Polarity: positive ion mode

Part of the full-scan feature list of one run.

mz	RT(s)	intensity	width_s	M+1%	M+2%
605.097	734	5.7e1	7	-	-
689.288	734	7.2e1	15	-	-
252.086	734	6.6e1	30	-	-
480.315	735	6.3e1	20	-	-
261.223	735	1.7e2	36	-	-
244.954	735	1.0e2	21	-	-
950.436	735	5.6e1	8	-	-
498.353	736	1.0e2	16	-	-
113.016	736	3.9e1	11	-	-
686.299	736	5.4e1	10	-	-
203.107	736	4.4e1	8	-	-
269.176	737	4.8e1	13	-	-
507.177	737	6.8e1	17	-	-
583.201	737	6.8e1	11	-	-
309.208	737	5.8e1	12	-	-
893.508	738	1.2e2	29	53	-
949.430	738	1.1e2	32	-	-
951.431	738	7.5e1	19	-	-
383.262	738	4.1e1	26	-	-
469.240	738	1.2e2	14	34	-
703.299	738	5.5e1	12	-	-
101.072	739	7.2e1	41	-	-
138.981	739	1.3e2	102	-	-
687.293	739	5.8e1	7	-	-
686.308	740	4.8e1	4	-	-
229.145	740	4.6e1	10	-	-
448.258	740	1.6e2	35	24	-
337.273	740	7.4e1	14	-	-
542.180	740	5.9e1	12	-	-
381.088	741	4.1e1	5	-	-
523.366	742	7.9e1	16	26	-
219.995	742	5.6e1	6	-	-
674.305	742	4.1e1	9	-	-
276.055	744	9.3e1	22	-	-
583.209	744	5.9e1	19	-	-
605.107	744	5.8e1	17	46	53
633.423	744	4.7e1	6	-	-
641.298	744	6.8e1	7	-	-
245.883	744	4.0e1	15	-	-
279.161	745	1.2e2	26	-	-
